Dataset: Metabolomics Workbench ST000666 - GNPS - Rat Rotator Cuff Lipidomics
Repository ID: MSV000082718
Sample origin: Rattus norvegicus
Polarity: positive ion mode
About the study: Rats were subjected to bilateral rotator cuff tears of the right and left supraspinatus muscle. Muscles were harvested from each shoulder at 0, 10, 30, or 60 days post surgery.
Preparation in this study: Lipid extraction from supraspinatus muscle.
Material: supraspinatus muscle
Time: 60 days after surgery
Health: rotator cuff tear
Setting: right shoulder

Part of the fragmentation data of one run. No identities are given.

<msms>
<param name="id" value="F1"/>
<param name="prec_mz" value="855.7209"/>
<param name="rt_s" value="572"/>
<mass>855.7262 852.7073 845.6639 835.6708 770.6379 601.5193 599.5035 597.4893 579.5051 547.4699 533.4539 531.4407 507.4404 59.0631</mass>
<height>100.0 67.3 54.1 3.2 8.5 3.3 4.1 3.0 5.2 4.2 3.8 3.2 3.6 3.1</height>
</msms>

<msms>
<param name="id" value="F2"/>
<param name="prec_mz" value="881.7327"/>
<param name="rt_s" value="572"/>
<mass>881.7330 864.7616 864.6831 855.7256 855.6528 852.7000 845.6593 796.6473 770.6354 599.5049 597.4813 577.5156 566.5181 59.0638</mass>
<height>100.0 0.7 1.3 29.6 3.0 10.1 8.1 2.4 2.3 1.7 0.9 0.9 0.7 4.9</height>
</msms>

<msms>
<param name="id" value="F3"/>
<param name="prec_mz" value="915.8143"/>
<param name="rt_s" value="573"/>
<mass>905.7825 898.7549 881.7324 880.7436 618.5158 617.5128 616.5005 615.4969 614.4842 613.4808 604.5370 603.5324 602.5209 601.5171</mass>
<height>100.0 83.7 17.1 58.7 48.9 24.7 68.8 36.1 30.6 15.6 53.8 26.4 50.7 26.5</height>
</msms>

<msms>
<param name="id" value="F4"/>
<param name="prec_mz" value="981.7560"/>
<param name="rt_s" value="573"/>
<mass>964.7383 955.8042 945.7407 896.7339 504.1064 503.1075 430.0887 429.0889 356.0714 355.0701 299.0621 281.0511 221.0846 59.0639</mass>
<height>5.0 100.0 28.2 8.0 8.5 8.6 10.3 12.1 5.6 10.4 4.0 8.8 4.2 5.9</height>
</msms>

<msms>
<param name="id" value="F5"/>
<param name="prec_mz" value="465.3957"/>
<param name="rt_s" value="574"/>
<mass>465.3913 445.3676 428.3756 427.3568 417.3736 403.3533 385.3477 359.0228 307.2988 289.2881 231.1397 205.1227 203.1379 193.0889</mass>
<height>41.4 100.0 2.4 10.8 10.6 5.8 4.4 5.3 11.4 7.6 2.7 2.7 3.0 2.6</height>
</msms>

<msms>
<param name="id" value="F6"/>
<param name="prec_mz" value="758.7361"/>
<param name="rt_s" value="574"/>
<mass>758.7377 756.1754 519.4383 502.4958 491.4076 487.3739 465.3976 445.3643 427.3510 313.2738 280.2682 264.2690 184.0729</mass>
<height>100.0 3.8 87.1 16.5 68.0 4.5 2.3 6.7 2.9 1.9 1.9 23.8 84.3</height>
</msms>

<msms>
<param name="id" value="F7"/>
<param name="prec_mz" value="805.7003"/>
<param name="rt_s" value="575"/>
<mass>805.6989 790.6830 773.6588 601.5181 575.5021 573.4844 547.4711 545.4544 519.4398 517.4238 495.4397 493.4240 491.4091 59.0639</mass>
<height>63.6 7.5 4.3 96.6 21.5 28.9 8.4 23.0 25.7 21.2 11.9 100.0 81.1 8.2</height>
</msms>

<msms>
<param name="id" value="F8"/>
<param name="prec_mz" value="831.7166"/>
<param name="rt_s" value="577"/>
<mass>831.7170 828.7058 821.6591 811.6801 601.5191 599.5012 575.5044 573.4840 571.4722 569.4546 561.4830 533.4505 531.4408 59.0639</mass>
<height>100.0 82.8 26.3 11.3 9.6 18.0 4.8 10.0 8.7 4.8 7.6 5.0 19.9 11.4</height>
</msms>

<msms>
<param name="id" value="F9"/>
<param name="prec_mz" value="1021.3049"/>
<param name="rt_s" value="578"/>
<mass>1021.3023 980.2770 979.8080 900.7744 895.7289 620.5323 618.5150 617.5065 604.5392 602.5237 601.5163 503.1044 429.0884 299.0614</mass>
<height>24.3 100.0 38.5 10.5 14.4 12.8 25.1 9.8 9.5 27.6 17.1 11.8 16.3 9.4</height>
</msms>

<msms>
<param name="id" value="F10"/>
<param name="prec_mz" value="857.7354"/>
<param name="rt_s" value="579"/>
<mass>857.7322 854.7208 847.6809 840.6879 837.6957 601.5110 599.5000 597.4854 595.4716 561.4875 559.4717 557.4555 533.4561 59.0643</mass>
<height>100.0 36.2 3.7 2.7 6.7 1.9 4.0 10.1 3.8 4.4 9.2 8.9 1.6 5.8</height>
</msms>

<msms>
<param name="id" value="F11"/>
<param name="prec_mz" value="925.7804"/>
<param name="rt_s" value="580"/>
<mass>925.7673 892.7293 875.7084 643.5270 631.5623 619.5245 615.4968 599.5005 597.4861 595.4701 593.5115 577.5169 573.4853 571.4703</mass>
<height>100.0 4.1 3.3 4.1 3.3 6.2 3.4 10.3 8.4 12.2 3.6 4.0 7.0 4.7</height>
</msms>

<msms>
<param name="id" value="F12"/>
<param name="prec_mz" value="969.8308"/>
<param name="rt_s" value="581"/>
<mass>966.7568 952.7405 949.7701 933.8089 665.5099 653.5515 650.5223 649.5154 647.5012 645.4822 623.4952 621.4850 619.5275 603.5320</mass>
<height>100.0 3.7 6.9 5.6 4.3 4.1 4.7 3.8 11.0 4.4 3.8 32.4 3.6 4.7</height>
</msms>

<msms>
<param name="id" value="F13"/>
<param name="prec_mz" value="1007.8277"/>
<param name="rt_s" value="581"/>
<mass>1007.8348 969.7636 966.7493 952.7504 949.7433 922.7554 650.5176 649.5161 648.5043 647.5020 622.4879 621.4836 59.0638</mass>
<height>42.8 100.0 28.5 2.9 2.5 7.8 4.5 2.1 2.8 2.6 3.1 5.9 2.0</height>
</msms>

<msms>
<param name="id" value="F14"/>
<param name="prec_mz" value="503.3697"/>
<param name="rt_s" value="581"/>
<mass>503.3698 490.4973 490.3944 444.9825 443.3505 430.3666 425.3417 415.3559 401.3411 307.2996 289.2914 256.2600 252.2683 251.2546</mass>
<height>21.8 91.7 4.8 2.5 3.2 2.2 3.6 2.9 5.2 3.8 2.4 2.3 100.0 2.7</height>
</msms>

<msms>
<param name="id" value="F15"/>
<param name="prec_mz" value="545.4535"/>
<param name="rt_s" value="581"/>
<mass>545.4550 543.7321 503.4065 503.3745 490.4967 443.3542 425.3425 415.3535 401.3434 307.3011 285.2499 261.2223 252.2683 81.0704</mass>
<height>100.0 0.8 0.7 4.3 16.1 1.2 0.8 0.8 1.1 1.3 0.8 1.6 10.9 0.8</height>
</msms>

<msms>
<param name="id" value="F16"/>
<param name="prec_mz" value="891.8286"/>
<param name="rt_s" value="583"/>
<mass>875.7025 874.7546 873.6948 856.7464 618.5164 617.5121 604.5358 592.4995 591.4957 590.4852 589.4813 580.5362 578.5206 577.5181</mass>
<height>100.0 40.7 13.4 28.8 62.6 28.3 11.4 34.0 18.7 19.2 9.6 14.4 46.4 25.4</height>
</msms>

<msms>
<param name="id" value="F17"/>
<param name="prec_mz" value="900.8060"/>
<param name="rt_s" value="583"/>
<mass>891.7808 891.7045 620.5311 618.5159 617.5126 616.5007 615.4970 606.5526 605.5482 604.5367 603.5336 592.5030 578.5224 277.2161</mass>
<height>33.9 20.9 17.5 98.6 48.1 100.0 49.2 43.9 21.1 45.6 27.9 11.2 18.2 19.9</height>
</msms>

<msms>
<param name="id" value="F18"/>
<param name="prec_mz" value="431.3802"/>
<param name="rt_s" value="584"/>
<mass>431.3811 237.0833 195.0362 166.0944 165.0911 116.9688</mass>
<height>29.2 100.0 78.8 3.6 2.9 7.2</height>
</msms>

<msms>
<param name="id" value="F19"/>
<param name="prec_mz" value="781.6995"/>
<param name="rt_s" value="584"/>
<mass>781.6971 766.6903 605.5605 577.5187 549.4875 523.4731 521.4559 495.4394 493.4248 467.4096 465.3972 265.2538 239.2379 59.0639</mass>
<height>20.2 13.7 2.5 96.7 38.8 6.9 42.0 32.5 100.0 74.6 2.1 4.0 3.3 4.2</height>
</msms>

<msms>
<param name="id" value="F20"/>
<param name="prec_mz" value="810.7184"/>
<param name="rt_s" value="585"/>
<mass>810.7145 804.7044 616.1735 579.5319 575.5021 559.4681 551.5007 547.4670 545.4521 531.4409 522.5183 509.4498 507.4389 184.0735</mass>
<height>51.9 93.1 10.5 18.9 9.9 17.7 100.0 18.7 13.8 11.8 11.1 10.4 17.1 57.2</height>
</msms>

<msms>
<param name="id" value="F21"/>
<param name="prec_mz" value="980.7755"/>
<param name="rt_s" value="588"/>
<mass>980.7701 959.8260 923.7112 874.6943 635.5053</mass>
<height>20.5 100.0 68.2 2.3 2.2</height>
</msms>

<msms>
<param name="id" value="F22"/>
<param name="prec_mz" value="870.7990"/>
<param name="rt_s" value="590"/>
<mass>853.7182 625.5092 601.5143 597.4802 596.4745 577.5093 576.5054 575.4984 573.4803 572.4745 571.4680 549.4782 548.4744 547.4705</mass>
<height>100.0 23.3 31.0 37.7 25.5 37.2 37.5 31.8 60.6 41.6 28.4 65.9 70.5 26.4</height>
</msms>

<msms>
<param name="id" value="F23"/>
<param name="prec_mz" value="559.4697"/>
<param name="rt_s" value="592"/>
<mass>559.4689 521.4552 519.4412</mass>
<height>24.2 100.0 21.7</height>
</msms>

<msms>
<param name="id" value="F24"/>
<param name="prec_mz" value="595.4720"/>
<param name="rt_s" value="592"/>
<mass>595.4690 559.4690 521.4542 521.4106 519.4384 337.2762</mass>
<height>76.8 43.6 100.0 2.3 22.6 3.3</height>
</msms>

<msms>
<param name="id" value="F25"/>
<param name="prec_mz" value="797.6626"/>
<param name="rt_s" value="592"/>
<mass>797.6588 795.1426 595.4698 595.4120 569.4488 559.4717 521.4557 519.4405 337.2756</mass>
<height>100.0 2.2 55.3 1.4 1.3 19.6 43.4 9.8 1.8</height>
</msms>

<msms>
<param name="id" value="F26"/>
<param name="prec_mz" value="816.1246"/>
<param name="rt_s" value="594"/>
<mass>801.6909 783.6699 780.7075 780.5541 573.4849 563.5073 549.4880 545.4576 535.4705 523.4742 509.4535 507.4386 481.4269 184.0731</mass>
<height>91.8 10.6 100.0 10.0 62.7 8.9 13.8 18.5 19.6 22.7 12.6 19.2 17.0 25.0</height>
</msms>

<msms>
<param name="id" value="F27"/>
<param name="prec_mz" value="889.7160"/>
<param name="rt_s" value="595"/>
<mass>882.7547 872.7359 865.7271 849.6927 623.5043 601.5187 599.5012 597.4888 587.5041 585.4865 583.4697 578.5192 577.5181 561.4864</mass>
<height>100.0 6.9 25.1 4.3 4.8 5.4 19.4 11.0 15.9 31.9 5.1 23.9 11.4 13.5</height>
</msms>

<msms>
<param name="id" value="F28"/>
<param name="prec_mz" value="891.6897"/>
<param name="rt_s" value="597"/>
<mass>891.6822 885.7535 885.6635 875.7072 605.5068 599.4994</mass>
<height>70.5 100.0 3.2 85.4 5.8 6.6</height>
</msms>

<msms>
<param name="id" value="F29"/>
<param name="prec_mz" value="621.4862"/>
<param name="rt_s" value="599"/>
<mass>621.4831 587.5338 587.5011 571.4692 337.2780</mass>
<height>75.3 3.6 44.0 100.0 9.4</height>
</msms>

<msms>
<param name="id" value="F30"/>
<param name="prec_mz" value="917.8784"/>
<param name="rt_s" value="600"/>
<mass>911.7787 894.7466 601.5182 599.5016 597.4876 577.5103 575.5023 573.4874 571.4662</mass>
<height>100.0 2.9 2.5 6.3 14.8 2.3 16.9 23.3 2.9</height>
</msms>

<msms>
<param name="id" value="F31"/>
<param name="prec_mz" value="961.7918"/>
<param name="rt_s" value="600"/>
<mass>961.7956 917.7006 911.7764 599.4999 597.4910 575.5037 573.4871 59.0638</mass>
<height>100.0 54.6 13.7 1.5 1.2 1.4 1.6 7.1</height>
</msms>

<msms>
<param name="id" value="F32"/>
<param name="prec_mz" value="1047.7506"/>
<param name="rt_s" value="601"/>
<mass>1047.7581 996.8024 979.7686 699.5344 697.5215 651.5338 649.5197 647.5055 195.0363</mass>
<height>14.7 100.0 7.0 3.6 6.6 36.6 12.3 5.8 24.0</height>
</msms>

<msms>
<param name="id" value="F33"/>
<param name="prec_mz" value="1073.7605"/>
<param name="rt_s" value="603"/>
<mass>1073.7725 946.7874 929.7585 649.5182 647.5020 625.5197 601.5178 599.5016 339.2892 337.2747 311.2375 293.2256 265.2525 195.0357</mass>
<height>14.6 5.3 7.1 38.4 35.4 8.4 100.0 10.0 4.0 3.5 3.5 2.7 3.0 24.7</height>
</msms>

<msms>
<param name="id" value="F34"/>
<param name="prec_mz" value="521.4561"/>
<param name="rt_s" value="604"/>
<mass>521.4544 445.3671 427.3608 427.3426 417.3743 403.3552 399.3632 385.3369 319.2621 307.2994 305.2128 289.2917 193.0860 165.0917</mass>
<height>100.0 75.7 10.8 3.7 15.7 7.7 5.3 4.0 3.5 5.7 3.2 3.2 3.5 3.0</height>
</msms>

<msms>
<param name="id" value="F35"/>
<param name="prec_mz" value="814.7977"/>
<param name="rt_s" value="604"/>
<mass>814.8072 603.0362 559.5812 559.4744 530.5203 521.4567 445.3678 427.3575 417.3666 403.3572 399.3583 337.2736 264.2688 184.0724</mass>
<height>16.1 4.7 4.8 25.0 8.2 100.0 51.6 10.9 6.2 4.6 4.1 2.8 12.7 9.2</height>
</msms>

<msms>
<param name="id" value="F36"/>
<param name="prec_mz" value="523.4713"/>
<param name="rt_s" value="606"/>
<mass>523.4716 429.3724 401.3441 219.1364 205.1197 191.1057 177.0909 165.0901 163.1120</mass>
<height>25.7 100.0 2.2 2.2 3.8 2.8 2.2 15.6 3.3</height>
</msms>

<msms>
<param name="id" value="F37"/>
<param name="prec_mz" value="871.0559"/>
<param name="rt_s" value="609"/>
<mass>853.7236 808.7380 599.5021 597.4830 577.5181 575.5005 573.4859 563.5032 551.5002 549.4856 537.4863 535.4705 523.4700 509.4548</mass>
<height>22.0 93.4 15.1 28.2 10.2 15.9 100.0 18.0 34.0 35.7 18.4 40.5 9.3 16.8</height>
</msms>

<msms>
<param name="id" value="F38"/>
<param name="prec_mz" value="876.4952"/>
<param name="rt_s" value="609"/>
<mass>870.7548 859.7545 808.7355 603.5159 602.5120 601.5098 600.5044 597.4832 579.5160 578.5114 577.5076 576.5026 575.4975 573.4836</mass>
<height>100.0 31.0 21.8 24.7 42.2 37.6 15.4 17.4 29.4 59.2 59.1 32.7 23.2 46.2</height>
</msms>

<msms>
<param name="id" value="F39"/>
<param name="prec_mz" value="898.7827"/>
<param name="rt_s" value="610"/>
<mass>898.7802 895.9380 881.7534 863.7460 603.5272 602.5560 602.3274 601.5137 600.5355 599.4986 339.2892 337.2737 265.2524 263.2365</mass>
<height>50.4 9.4 96.9 20.1 13.6 15.2 17.9 94.8 14.0 100.0 11.5 10.6 7.1 15.1</height>
</msms>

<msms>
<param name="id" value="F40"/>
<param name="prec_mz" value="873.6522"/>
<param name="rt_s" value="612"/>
<mass>871.0076 856.7438 838.7347 602.5200 601.5184 600.5043 599.5009 578.5203 577.5170 576.5031 575.5001 574.4897 573.4866 263.2376</mass>
<height>5.2 60.1 9.5 18.8 10.1 89.0 64.2 26.4 17.1 100.0 82.0 33.2 20.6 6.1</height>
</msms>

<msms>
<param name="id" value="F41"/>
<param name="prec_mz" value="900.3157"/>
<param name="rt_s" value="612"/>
<mass>896.9406 882.7581 864.7499 626.5204 604.5339 603.5344 602.5181 601.5146 600.5031 599.4998 598.4896 576.5054 339.2895 263.2375</mass>
<height>4.0 59.8 9.7 5.5 22.6 15.6 92.4 84.3 100.0 68.0 5.3 6.3 3.8 6.3</height>
</msms>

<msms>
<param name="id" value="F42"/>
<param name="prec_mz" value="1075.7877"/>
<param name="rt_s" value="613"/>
<mass>1075.7853 980.7657 939.8077 195.0362</mass>
<height>59.2 59.6 18.3 100.0</height>
</msms>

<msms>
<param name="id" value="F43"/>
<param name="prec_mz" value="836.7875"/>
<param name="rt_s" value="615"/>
<mass>834.7536 579.5234 578.5221 577.5132 576.5049 575.5025 563.4945 562.4890 561.4860 549.4841 539.4926 538.4903 537.4867 535.4702</mass>
<height>100.0 19.6 17.7 79.0 33.2 79.3 55.5 40.8 88.7 8.5 31.4 29.6 77.4 16.2</height>
</msms>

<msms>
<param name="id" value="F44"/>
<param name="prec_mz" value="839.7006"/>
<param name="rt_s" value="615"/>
<mass>839.7118 836.7573 834.7543 579.5227 578.5158 577.5098 576.5065 575.5031 563.4926 562.4927 561.4868 539.4930 538.4893 537.4792</mass>
<height>91.8 100.0 5.7 9.3 6.2 19.1 11.2 5.2 18.6 16.9 9.4 11.0 11.0 7.5</height>
</msms>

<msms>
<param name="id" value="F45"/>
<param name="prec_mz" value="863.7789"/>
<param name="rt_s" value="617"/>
<mass>863.7729 860.7680 843.7392 603.5322 601.5187 589.5150 587.4999 577.5187 575.5020 573.4875 565.5140 563.4998 561.4846 59.0632</mass>
<height>100.0 86.1 5.5 14.1 19.2 5.9 23.8 7.6 27.9 9.0 6.1 36.1 27.8 7.6</height>
</msms>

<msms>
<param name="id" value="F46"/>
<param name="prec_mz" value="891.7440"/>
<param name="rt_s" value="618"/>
<mass>886.7848 869.7576 613.5200 603.5286 601.5163 599.5020 591.5339 589.5178 587.4991 585.4823 575.5027 263.2364 59.0637</mass>
<height>80.3 18.9 5.5 4.5 25.7 53.4 9.3 100.0 30.2 2.3 5.1 2.3 12.6</height>
</msms>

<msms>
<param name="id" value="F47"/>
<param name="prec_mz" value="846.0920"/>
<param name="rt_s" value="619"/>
<mass>831.7415 575.5021 551.5022</mass>
<height>20.3 100.0 17.9</height>
</msms>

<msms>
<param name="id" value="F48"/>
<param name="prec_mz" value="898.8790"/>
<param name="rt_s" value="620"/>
<mass>889.7944 881.7573 879.7415 625.5173 603.5326 601.5178 599.5020 597.4861 579.5333 577.5180 551.5027 339.2908 313.2738 287.2368</mass>
<height>36.3 55.4 32.0 37.9 8.1 100.0 76.1 7.7 11.0 80.4 15.3 5.7 6.9 7.9</height>
</msms>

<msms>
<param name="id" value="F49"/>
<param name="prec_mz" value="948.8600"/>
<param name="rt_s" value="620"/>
<mass>931.7792 912.8004 898.7812 895.7734 651.5349 649.5172 647.4994 627.5344 625.5187 615.5328 603.5334 601.5159 599.5001 577.5179</mass>
<height>13.8 100.0 27.9 16.2 10.0 10.8 13.0 10.5 13.1 33.3 63.6 27.0 23.8 12.4</height>
</msms>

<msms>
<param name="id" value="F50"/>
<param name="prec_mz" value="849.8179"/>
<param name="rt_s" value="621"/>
<mass>847.0861 832.7437 604.5373 578.5197 577.5165 576.5045 575.5013 552.5051 551.5017 550.4902 549.4866 548.4747 263.2372</mass>
<height>2.4 2.9 5.0 7.8 3.9 100.0 56.1 46.9 28.1 7.5 4.0 3.4 2.6</height>
</msms>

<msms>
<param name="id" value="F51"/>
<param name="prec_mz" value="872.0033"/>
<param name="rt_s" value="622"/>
<mass>857.7576 839.7474 601.5185 577.5192 576.5041 575.5016 574.4896 573.4872 545.4944 527.4841</mass>
<height>100.0 7.2 25.9 5.0 2.2 6.6 3.4 4.0 3.0 3.2</height>
</msms>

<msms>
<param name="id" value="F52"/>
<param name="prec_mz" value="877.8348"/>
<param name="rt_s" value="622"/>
<mass>860.7662 857.7556 606.5424 605.5402 604.5279 603.5248 602.5213 601.5178 580.5274 579.5240 578.5159 577.5096 576.5053 575.4995</mass>
<height>26.2 6.8 5.7 6.3 75.1 90.7 45.8 10.3 54.8 74.4 100.0 92.1 50.0 16.5</height>
</msms>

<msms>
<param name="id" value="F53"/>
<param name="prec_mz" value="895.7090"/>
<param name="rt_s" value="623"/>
<mass>895.7222 877.7932 860.7644 604.5306 603.5254 602.5214 601.5184 580.5280 579.5253 578.5159 577.5093 576.5055 575.4969 262.2526</mass>
<height>100.0 82.4 7.7 42.0 46.3 21.6 4.8 28.6 41.0 56.3 47.8 24.7 8.3 4.3</height>
</msms>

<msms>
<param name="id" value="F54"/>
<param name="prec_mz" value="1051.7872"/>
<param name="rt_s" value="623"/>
<mass>1051.7869 915.8123 603.5319 601.5203 195.0360</mass>
<height>37.2 100.0 2.8 3.5 68.5</height>
</msms>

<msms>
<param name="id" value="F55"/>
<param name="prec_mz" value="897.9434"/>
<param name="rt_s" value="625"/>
<mass>894.8531 894.7584 883.7706 880.7421 624.5030 602.5213 600.5032 599.4998 598.4877 597.4804 576.5049 575.4969 552.5056 551.4996</mass>
<height>12.5 100.0 35.6 13.5 6.4 3.6 25.1 14.4 3.2 3.0 4.1 3.4 5.4 3.0</height>
</msms>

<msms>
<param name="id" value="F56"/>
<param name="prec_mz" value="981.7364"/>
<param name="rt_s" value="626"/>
<mass>956.7734 942.8282 941.8244</mass>
<height>100.0 21.7 3.7</height>
</msms>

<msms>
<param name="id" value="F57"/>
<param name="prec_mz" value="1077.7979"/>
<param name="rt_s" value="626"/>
<mass>1077.8027 982.7849 981.7773 956.7728 942.8263 195.0359</mass>
<height>55.2 66.5 36.7 26.5 4.9 100.0</height>
</msms>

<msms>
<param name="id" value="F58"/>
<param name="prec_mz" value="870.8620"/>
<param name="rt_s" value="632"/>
<mass>870.8612 855.7396 847.7565 614.6208 599.5002 577.5168 573.4854 264.2684</mass>
<height>14.5 100.0 2.4 2.3 3.4 7.8 2.7 2.5</height>
</msms>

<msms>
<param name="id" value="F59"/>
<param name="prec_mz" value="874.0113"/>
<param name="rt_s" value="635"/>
<mass>856.7438 838.7288 602.5223 601.5170 600.5048 599.5022 579.5316 578.5198 577.5153 576.5052 575.5005 574.4903 573.4868 369.3505</mass>
<height>41.6 3.4 11.4 5.8 67.7 27.8 42.1 5.9 3.8 100.0 50.8 13.7 7.9 4.8</height>
</msms>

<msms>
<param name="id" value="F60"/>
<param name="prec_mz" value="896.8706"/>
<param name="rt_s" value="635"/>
<mass>896.8755 879.7412 873.7707 856.7443 623.5001 612.6052 601.5158 600.5032 599.5012 597.4848 576.5050 575.5013 551.5007 262.2523</mass>
<height>100.0 30.4 95.7 12.4 12.5 13.0 9.7 21.7 84.2 10.3 36.1 33.7 16.5 12.6</height>
</msms>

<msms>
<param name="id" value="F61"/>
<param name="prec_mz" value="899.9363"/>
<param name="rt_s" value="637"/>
<mass>882.7600 617.5503 604.5356 603.5331 602.5200 601.5171 600.5054 599.5012 593.5490 591.5331 589.5181 578.5206 577.5174 575.5018</mass>
<height>49.4 13.0 6.5 27.3 100.0 53.1 62.9 32.2 10.2 33.4 7.0 6.8 10.3 8.3</height>
</msms>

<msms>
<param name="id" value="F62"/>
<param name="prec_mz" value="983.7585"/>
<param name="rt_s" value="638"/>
<mass>969.8552 943.8401 603.5315 601.5157</mass>
<height>100.0 22.4 3.7 2.6</height>
</msms>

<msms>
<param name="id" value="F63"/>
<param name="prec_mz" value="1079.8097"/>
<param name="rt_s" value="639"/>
<mass>1079.8110 983.7951 969.8574 943.8348 603.5311 601.5162 195.0358</mass>
<height>42.5 100.0 19.5 4.1 2.5 2.5 60.2</height>
</msms>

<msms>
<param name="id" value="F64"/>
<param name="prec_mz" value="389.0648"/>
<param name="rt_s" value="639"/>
<mass>389.0645 371.0541 195.0364 134.9791 116.9687</mass>
<height>3.6 16.5 100.0 2.1 15.1</height>
</msms>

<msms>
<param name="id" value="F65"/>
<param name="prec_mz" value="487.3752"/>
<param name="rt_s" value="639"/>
<mass>487.3757 445.3666 427.3539 389.0633 371.0532 329.0104 203.1056 195.0361 165.0901</mass>
<height>13.9 6.5 9.5 4.1 18.5 3.6 3.5 100.0 4.2</height>
</msms>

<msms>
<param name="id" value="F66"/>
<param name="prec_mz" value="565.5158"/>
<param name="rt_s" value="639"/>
<mass>565.5175 563.5331 487.3758 445.3695 427.3589 371.0533 329.0072 195.0357</mass>
<height>98.0 100.0 2.4 3.1 2.3 27.5 4.4 8.9</height>
</msms>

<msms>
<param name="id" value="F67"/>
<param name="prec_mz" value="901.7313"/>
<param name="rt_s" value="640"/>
<mass>898.9472 884.7755 866.7618 628.5341 604.5345 603.5316 602.5196 601.5166 600.5050 599.5013 580.5366 579.5309 577.5145 575.5012</mass>
<height>3.2 33.3 4.0 3.5 73.5 70.2 100.0 63.7 19.0 9.7 3.1 11.3 18.1 10.6</height>
</msms>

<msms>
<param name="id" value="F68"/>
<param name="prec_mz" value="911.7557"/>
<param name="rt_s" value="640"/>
<mass>907.7699 894.7952 893.7903 652.5370 627.5319 625.5115 623.5007 612.5408 611.5389 605.5474 564.5414 563.5379</mass>
<height>100.0 11.6 2.1 3.1 3.5 3.5 2.1 7.6 3.7 2.1 14.1 9.2</height>
</msms>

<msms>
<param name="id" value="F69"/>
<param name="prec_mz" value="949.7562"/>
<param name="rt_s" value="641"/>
<mass>940.8295 933.7836 932.7777 923.8010 653.5482 652.5331 650.5178 641.5459 639.5321 625.5157 619.5612 604.5352 603.5312 593.5468</mass>
<height>100.0 43.7 7.2 10.3 5.2 4.6 5.3 6.2 8.2 5.7 25.3 12.5 7.7 9.6</height>
</msms>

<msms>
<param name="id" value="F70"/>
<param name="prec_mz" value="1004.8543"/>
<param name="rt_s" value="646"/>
<mass>1004.8618 995.8835 995.7720 980.8578 978.8448 963.8233 945.8387 910.7896 681.5811 679.5652 659.5997 653.5585 633.5842 631.5702</mass>
<height>48.1 17.3 17.0 100.0 5.1 9.1 5.1 26.8 6.0 9.4 13.4 11.2 13.0 4.5</height>
</msms>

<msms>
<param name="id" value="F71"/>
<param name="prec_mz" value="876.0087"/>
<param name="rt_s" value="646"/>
<mass>873.0104 858.7601 840.7498 604.5350 603.5341 602.5203 601.5162 578.5197 577.5167 576.5049 575.5013 574.4880 263.2361</mass>
<height>3.4 19.6 2.8 7.0 2.7 100.0 45.1 76.9 42.0 88.5 48.1 3.1 2.8</height>
</msms>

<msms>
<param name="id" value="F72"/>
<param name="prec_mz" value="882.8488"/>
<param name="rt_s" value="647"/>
<mass>875.7893 609.5625 608.5590 607.5531 602.5223 601.5175 582.5380 581.5338 580.5279 579.5256 578.5198 577.5162 576.5052 575.5020</mass>
<height>100.0 11.5 19.7 13.5 82.3 34.7 16.0 23.6 25.4 16.4 75.1 41.0 74.1 38.0</height>
</msms>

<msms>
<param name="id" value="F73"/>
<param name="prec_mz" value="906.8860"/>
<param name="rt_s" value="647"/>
<mass>903.9667 889.8107 633.5719 632.5679 609.5690 608.5674 607.5535 606.5496 605.5391 604.5345 603.5320 579.5244 578.5206 577.5125</mass>
<height>3.0 6.7 8.4 6.7 25.2 26.4 72.1 68.2 100.0 71.2 36.5 4.2 4.6 5.2</height>
</msms>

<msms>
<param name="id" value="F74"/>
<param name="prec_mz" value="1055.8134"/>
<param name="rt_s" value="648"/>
<mass>1055.8131 1030.8712 1030.7130 1013.8598 919.8428 909.7717 729.5756 685.6091 620.5673 619.5673 605.5461 604.5333 603.5319 195.0351</mass>
<height>41.8 100.0 3.7 6.8 47.6 4.4 4.4 15.2 14.9 9.8 17.3 9.0 5.0 84.3</height>
</msms>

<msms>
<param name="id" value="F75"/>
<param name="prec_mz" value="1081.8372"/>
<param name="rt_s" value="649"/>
<mass>1081.8304 1055.8148 1030.8777 919.8375 195.0356</mass>
<height>56.5 15.3 15.0 6.6 100.0</height>
</msms>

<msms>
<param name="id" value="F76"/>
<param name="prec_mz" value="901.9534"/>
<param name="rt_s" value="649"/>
<mass>898.9484 884.7778 866.7668 633.5800 631.5661 628.5365 606.5507 604.5362 603.5339 602.5205 601.5176 600.5068 599.5026 263.2372</mass>
<height>3.2 32.4 3.8 13.1 3.9 2.8 2.3 68.9 38.4 100.0 55.9 18.6 9.5 2.2</height>
</msms>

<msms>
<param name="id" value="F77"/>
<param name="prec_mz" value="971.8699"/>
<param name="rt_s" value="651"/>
<mass>971.8720 956.8562 939.8380 685.6121 683.5980 659.5970 657.5822 655.5626 631.5645 629.5496 601.5182 599.5002 573.4848 59.0638</mass>
<height>100.0 9.0 5.9 3.0 4.2 35.8 22.1 4.7 3.4 11.9 17.0 9.0 3.2 5.2</height>
</msms>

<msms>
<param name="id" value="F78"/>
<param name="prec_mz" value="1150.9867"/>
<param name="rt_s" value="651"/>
<mass>1150.9922 971.8716 971.7983 877.7235 853.7239 851.7123 659.5963 657.5834 601.5193 599.5011 597.4883 575.5005 573.4844 571.4724</mass>
<height>61.5 100.0 9.2 22.9 19.7 6.8 3.8 2.2 4.8 6.1 6.4 4.4 3.8 2.3</height>
</msms>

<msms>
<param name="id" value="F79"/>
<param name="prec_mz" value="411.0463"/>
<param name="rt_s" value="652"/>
<mass>411.0468 371.0536 329.0068 310.9980 268.9510 217.0179 195.0354 184.8551</mass>
<height>11.9 39.2 10.4 5.8 4.6 100.0 42.1 3.3</height>
</msms>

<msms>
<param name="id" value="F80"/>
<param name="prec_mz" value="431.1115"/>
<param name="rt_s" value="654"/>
<mass>431.1110 429.3732 237.0834 219.1382 205.1221 195.0363 191.1054 177.0913 167.0963 166.0945 165.0916 163.1125 149.0963 116.9686</mass>
<height>5.0 27.7 100.0 2.2 4.5 66.6 5.0 5.1 2.5 8.5 25.7 4.6 2.8 7.1</height>
</msms>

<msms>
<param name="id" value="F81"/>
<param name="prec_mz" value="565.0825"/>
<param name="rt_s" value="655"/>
<mass>565.0789 487.3769 445.3671 431.3785 427.3547 371.0537 353.0420 329.0075 310.9955 237.0829 203.1077 195.0356</mass>
<height>6.3 9.9 7.8 3.9 6.3 100.0 2.2 11.3 3.3 3.6 2.2 21.5</height>
</msms>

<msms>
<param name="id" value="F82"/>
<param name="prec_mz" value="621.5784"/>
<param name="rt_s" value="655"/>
<mass>621.5792 617.5516 617.1758 371.0549 329.0037</mass>
<height>77.6 100.0 8.9 14.0 2.1</height>
</msms>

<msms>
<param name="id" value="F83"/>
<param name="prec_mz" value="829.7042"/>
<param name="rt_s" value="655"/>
<mass>829.7100 811.6979 645.5811 621.5810 617.5477 617.1783 573.4879 563.4070 551.4996 371.0537 299.1301</mass>
<height>100.0 1.6 79.7 41.8 28.1 2.4 3.1 3.2 2.2 2.3 3.4</height>
</msms>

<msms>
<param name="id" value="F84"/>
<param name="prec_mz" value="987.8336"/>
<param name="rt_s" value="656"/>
<mass>987.8304 923.8029 912.8057 605.5490</mass>
<height>100.0 75.6 22.2 1.8</height>
</msms>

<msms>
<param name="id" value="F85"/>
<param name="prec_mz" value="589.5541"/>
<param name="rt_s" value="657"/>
<mass>589.5511 587.6876 561.5214 561.4736 395.0749 253.0889 237.0851 201.0425 195.0355 97.1032 85.1033 71.0877 57.0730 57.0371</mass>
<height>100.0 0.7 14.8 1.3 2.2 1.6 0.7 1.0 16.8 0.7 0.8 1.6 0.7 0.7</height>
</msms>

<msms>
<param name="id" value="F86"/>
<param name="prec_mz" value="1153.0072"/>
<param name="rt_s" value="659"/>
<mass>1153.0084 1008.8928 991.8636 970.8782 879.7394 855.7411 853.7245 687.6255 661.6116 625.5143 601.5145 599.5020 597.4838 575.4989</mass>
<height>100.0 93.3 13.8 6.6 28.5 16.5 13.8 22.1 9.3 12.2 6.2 18.4 6.4 7.0</height>
</msms>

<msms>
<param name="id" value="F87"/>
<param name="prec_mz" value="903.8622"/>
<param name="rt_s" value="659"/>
<mass>900.9572 886.7932 868.7814 633.5831 630.5533 629.5483 606.5522 605.5500 604.5355 603.5325 602.5214 601.5182 576.5050 575.5021</mass>
<height>3.6 16.2 2.3 13.4 6.8 3.0 45.1 24.7 100.0 62.3 50.5 28.3 4.5 2.8</height>
</msms>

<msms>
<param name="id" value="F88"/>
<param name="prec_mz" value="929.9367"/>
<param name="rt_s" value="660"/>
<mass>912.8065 911.8018 632.5685 631.5648 630.5524 629.5486 628.5367 627.5328 608.5670 606.5529 604.5360 603.5330 602.5209 601.5182</mass>
<height>30.1 100.0 49.2 24.7 62.6 32.0 16.7 13.8 5.6 5.5 16.1 8.5 44.3 24.1</height>
</msms>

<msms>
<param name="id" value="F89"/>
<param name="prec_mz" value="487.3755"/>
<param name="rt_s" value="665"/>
<mass>487.3764 473.1512 445.3690 427.3537 411.0518 237.0836 231.1401 217.0183 205.1224 203.1058 195.0365 177.0929 165.0909 151.0759</mass>
<height>68.3 10.0 47.7 47.4 21.4 100.0 7.3 75.6 8.2 16.8 74.0 9.2 30.7 7.9</height>
</msms>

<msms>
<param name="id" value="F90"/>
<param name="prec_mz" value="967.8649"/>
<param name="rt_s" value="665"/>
<mass>967.8613 946.8748 673.6099 659.5933 649.6130 647.5955 645.5792 631.5632 619.5630 617.5490 603.5332 599.5003 577.5140 575.5030</mass>
<height>100.0 15.7 16.3 4.4 21.1 49.5 17.2 10.8 12.5 3.6 29.7 3.5 5.7 9.2</height>
</msms>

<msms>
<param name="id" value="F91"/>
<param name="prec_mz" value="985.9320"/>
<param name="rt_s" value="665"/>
<mass>982.7776 968.8695 967.8633 950.8602 690.6459 689.6457 688.6293 687.6268 686.6151 685.6121 602.5210 601.5182 600.5059 599.5023</mass>
<height>5.3 65.9 15.2 7.2 9.5 4.2 100.0 58.9 44.2 22.0 35.2 24.7 51.4 37.9</height>
</msms>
